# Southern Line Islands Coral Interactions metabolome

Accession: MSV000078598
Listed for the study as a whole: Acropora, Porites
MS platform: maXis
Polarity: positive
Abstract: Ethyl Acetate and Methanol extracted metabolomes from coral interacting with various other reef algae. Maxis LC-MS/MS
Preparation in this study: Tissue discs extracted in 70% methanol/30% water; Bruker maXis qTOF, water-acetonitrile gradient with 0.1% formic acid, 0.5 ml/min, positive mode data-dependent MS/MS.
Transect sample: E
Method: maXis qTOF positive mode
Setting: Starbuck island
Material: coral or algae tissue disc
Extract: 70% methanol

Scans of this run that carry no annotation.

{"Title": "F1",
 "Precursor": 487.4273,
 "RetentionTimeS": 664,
 "ions": [[158.964, 416], [185.119, 313], [195.090, 400], [235.132, 422], [251.120, 308], [266.113, 286], [277.147, 265], [277.170, 330], [324.217, 357], [333.208, 335], [353.176, 313], [431.346, 476], [485.216, 438], [485.393, 1000]]}

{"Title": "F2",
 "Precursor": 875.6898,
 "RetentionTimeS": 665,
 "ions": [[215.124, 365], [226.953, 1000], [243.184, 365], [280.180, 359], [323.160, 428], [325.066, 365], [430.904, 524], [632.524, 359], [633.401, 359], [634.528, 352], [805.570, 407], [872.582, 400], [873.630, 338], [873.706, 338]]}

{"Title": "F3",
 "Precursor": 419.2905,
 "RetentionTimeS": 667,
 "ions": [[139.114, 451], [149.063, 432], [163.060, 405], [167.059, 451], [208.099, 451], [217.036, 397], [223.128, 451], [278.175, 496], [290.142, 424], [293.132, 658], [371.278, 405], [403.239, 459], [417.180, 478], [417.255, 1000]]}

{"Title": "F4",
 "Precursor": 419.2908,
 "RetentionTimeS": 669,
 "ions": [[170.044, 430], [199.092, 810], [216.917, 405], [281.151, 405], [283.150, 413], [295.110, 430], [305.202, 397], [357.270, 438], [362.173, 471], [371.150, 446], [398.880, 471], [417.251, 777], [417.303, 1000], [417.376, 446]]}

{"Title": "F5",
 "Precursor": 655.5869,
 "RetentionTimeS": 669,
 "ions": [[157.108, 762], [158.962, 838], [205.045, 600], [245.097, 575], [283.271, 563], [303.272, 637], [365.145, 675], [516.415, 575], [584.388, 587], [587.466, 625], [589.522, 587], [615.394, 637], [653.343, 887], [653.551, 1000]]}

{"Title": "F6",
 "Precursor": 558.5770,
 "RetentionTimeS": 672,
 "ions": [[158.964, 1000], [216.919, 398], [217.929, 351], [219.026, 371], [290.248, 331], [305.213, 324], [490.257, 331], [490.313, 331], [515.332, 784], [552.465, 317], [555.475, 344], [556.301, 439], [556.437, 324], [556.864, 358]]}

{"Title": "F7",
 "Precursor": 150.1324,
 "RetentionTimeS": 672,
 "ions": [[106.068, 161], [117.059, 383], [119.004, 216], [119.077, 302], [120.077, 216], [121.082, 271], [130.062, 271], [131.056, 191], [133.078, 278], [134.097, 488], [134.955, 271], [135.105, 1000], [137.082, 290], [140.069, 222]]}

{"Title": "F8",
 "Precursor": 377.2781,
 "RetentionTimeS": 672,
 "ions": [[121.060, 176], [158.959, 176], [162.985, 180], [175.040, 193], [223.101, 236], [251.132, 227], [265.140, 176], [277.171, 180], [292.173, 185], [319.190, 206], [319.227, 180], [320.209, 219], [359.249, 189], [375.246, 1000]]}

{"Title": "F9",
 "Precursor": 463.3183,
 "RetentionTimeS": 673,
 "ions": [[132.990, 535], [223.069, 455], [239.068, 505], [319.152, 495], [350.299, 455], [372.273, 495], [374.338, 505], [385.225, 515], [400.380, 693], [428.215, 505], [444.356, 674], [461.285, 1000], [461.332, 653], [461.380, 822]]}

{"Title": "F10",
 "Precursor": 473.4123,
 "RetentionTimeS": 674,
 "ions": [[116.053, 789], [128.144, 306], [133.080, 299], [172.114, 471], [201.956, 484], [216.103, 318], [235.132, 325], [287.170, 357], [305.171, 363], [305.206, 306], [361.197, 306], [416.297, 306], [425.756, 312], [471.341, 1000]]}

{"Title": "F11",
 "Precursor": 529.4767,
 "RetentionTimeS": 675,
 "ions": [[217.119, 586], [220.103, 655], [251.125, 551], [254.283, 586], [328.186, 644], [459.433, 759], [469.373, 586], [473.399, 736], [488.815, 621], [513.329, 736], [526.344, 1000], [527.285, 574], [527.348, 632], [527.449, 793]]}

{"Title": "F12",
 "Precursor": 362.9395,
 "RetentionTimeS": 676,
 "ions": [[139.046, 161], [158.964, 1000], [179.103, 174], [193.084, 197], [226.951, 384], [274.156, 193], [275.191, 249], [294.173, 164], [303.126, 190], [303.148, 171], [360.219, 259], [360.689, 177], [361.226, 561], [361.267, 1000]]}

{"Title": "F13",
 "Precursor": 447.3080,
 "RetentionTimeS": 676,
 "ions": [[103.917, 236], [107.966, 305], [178.991, 236], [188.986, 310], [290.159, 245], [333.278, 282], [361.187, 305], [361.304, 250], [379.278, 282], [383.253, 259], [387.296, 393], [399.239, 236], [445.257, 509], [445.357, 1000]]}

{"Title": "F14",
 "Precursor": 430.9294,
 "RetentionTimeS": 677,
 "ions": [[123.041, 170], [151.148, 115], [158.963, 1000], [195.051, 134], [216.954, 127], [226.952, 475], [235.135, 149], [299.164, 120], [373.272, 122], [373.300, 117], [388.265, 137], [429.242, 134], [429.287, 161], [429.321, 360]]}

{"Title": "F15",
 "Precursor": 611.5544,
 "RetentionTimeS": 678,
 "ions": [[254.292, 421], [282.322, 1000], [283.316, 537], [402.268, 603], [429.186, 430], [455.904, 438], [515.474, 735], [545.473, 446], [551.341, 496], [608.318, 529], [609.260, 644], [609.372, 636], [609.489, 529], [609.742, 471]]}

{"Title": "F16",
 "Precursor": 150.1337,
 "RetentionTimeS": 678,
 "ions": [[108.082, 298], [117.055, 123], [119.062, 491], [120.078, 149], [121.077, 263], [121.092, 395], [122.087, 272], [133.075, 790], [134.097, 781], [135.059, 404], [135.105, 1000], [136.097, 342], [148.109, 219]]}

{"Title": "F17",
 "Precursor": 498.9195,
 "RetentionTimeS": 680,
 "ions": [[135.046, 81], [158.963, 1000], [226.952, 409], [261.085, 77], [310.174, 78], [394.230, 83], [399.285, 81], [437.257, 80], [495.532, 127], [495.559, 90], [496.329, 77], [496.546, 94], [496.832, 138], [497.303, 153]]}

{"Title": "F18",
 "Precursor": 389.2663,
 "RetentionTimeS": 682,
 "ions": [[107.038, 368], [145.100, 410], [184.984, 402], [191.070, 368], [193.083, 1000], [217.090, 368], [233.114, 419], [257.155, 410], [319.206, 368], [325.093, 453], [327.192, 461], [340.762, 368], [372.165, 461], [387.280, 453]]}

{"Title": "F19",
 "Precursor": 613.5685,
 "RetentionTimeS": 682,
 "ions": [[123.039, 173], [134.999, 103], [167.055, 137], [195.103, 99], [226.954, 157], [253.104, 111], [281.068, 111], [289.235, 99], [391.241, 97], [457.425, 99], [589.732, 107], [610.743, 107], [611.365, 103], [611.539, 1000]]}

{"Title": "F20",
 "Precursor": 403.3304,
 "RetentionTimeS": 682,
 "ions": [[111.085, 598], [123.079, 537], [156.109, 549], [179.103, 525], [193.045, 512], [233.102, 549], [248.211, 500], [261.105, 549], [275.140, 512], [317.243, 707], [331.211, 537], [337.222, 512], [343.228, 1000], [347.125, 488]]}

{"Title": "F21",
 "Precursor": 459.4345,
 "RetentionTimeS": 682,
 "ions": [[115.076, 446], [147.082, 674], [181.080, 565], [235.145, 535], [249.071, 535], [263.083, 465], [277.178, 792], [331.262, 495], [347.207, 475], [389.263, 565], [403.332, 456], [443.280, 485], [457.323, 713], [457.350, 1000]]}

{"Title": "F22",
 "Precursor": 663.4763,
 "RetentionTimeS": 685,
 "ions": [[226.954, 225], [361.277, 279], [439.204, 261], [495.265, 534], [496.269, 270], [551.329, 1000], [551.382, 181], [552.326, 549], [553.344, 252], [595.504, 208], [607.392, 670], [608.392, 184], [660.558, 190], [661.401, 202]]}

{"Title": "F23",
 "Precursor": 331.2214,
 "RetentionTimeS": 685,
 "ions": [[109.060, 771], [119.082, 813], [137.094, 855], [149.061, 333], [149.098, 875], [177.124, 855], [204.063, 688], [212.235, 813], [235.136, 646], [238.124, 938], [262.071, 1000], [315.151, 417], [329.128, 855], [329.207, 625]]}

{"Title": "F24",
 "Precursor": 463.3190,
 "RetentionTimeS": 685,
 "ions": [[169.109, 357], [195.075, 369], [280.072, 363], [293.131, 471], [326.181, 382], [373.372, 350], [392.936, 337], [403.293, 357], [418.315, 376], [424.206, 331], [443.359, 382], [461.278, 1000], [461.327, 656], [461.362, 719]]}

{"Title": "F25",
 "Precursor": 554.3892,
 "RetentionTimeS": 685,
 "ions": [[135.078, 367], [216.930, 520], [224.102, 393], [226.946, 500], [254.290, 473], [255.091, 353], [284.912, 367], [352.910, 373], [551.352, 1000], [551.447, 353], [551.717, 367], [552.298, 507], [552.357, 874], [552.603, 760]]}

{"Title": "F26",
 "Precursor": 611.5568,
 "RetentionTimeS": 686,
 "ions": [[158.959, 1000], [163.068, 540], [201.091, 621], [209.129, 575], [240.121, 598], [257.129, 609], [270.983, 713], [282.314, 954], [283.319, 540], [336.922, 540], [358.064, 540], [471.424, 563], [555.482, 563], [609.511, 966]]}

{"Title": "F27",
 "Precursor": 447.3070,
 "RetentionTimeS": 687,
 "ions": [[85.006, 253], [107.967, 219], [156.945, 232], [163.076, 224], [178.983, 283], [193.088, 380], [235.126, 278], [261.141, 295], [335.254, 236], [402.235, 363], [444.346, 291], [445.276, 1000], [445.315, 566], [445.360, 599]]}

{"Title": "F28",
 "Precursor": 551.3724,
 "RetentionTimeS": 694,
 "ions": [[226.263, 500], [226.953, 516], [233.119, 406], [254.284, 930], [282.316, 891], [320.012, 391], [466.256, 398], [492.579, 383], [520.572, 375], [548.590, 391], [548.695, 367], [549.296, 664], [549.364, 1000], [549.463, 367]]}

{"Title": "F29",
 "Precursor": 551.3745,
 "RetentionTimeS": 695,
 "ions": [[123.043, 362], [141.093, 400], [149.097, 446], [158.961, 331], [175.150, 354], [178.055, 338], [254.281, 484], [281.007, 400], [282.314, 338], [380.422, 338], [448.355, 400], [532.356, 377], [549.341, 1000], [549.361, 461]]}

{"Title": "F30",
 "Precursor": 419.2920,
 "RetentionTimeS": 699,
 "ions": [[139.079, 370], [207.139, 362], [251.088, 402], [251.129, 544], [252.120, 417], [257.157, 394], [263.158, 567], [293.129, 370], [345.199, 394], [351.182, 441], [361.266, 472], [371.259, 433], [417.253, 788], [417.295, 1000]]}
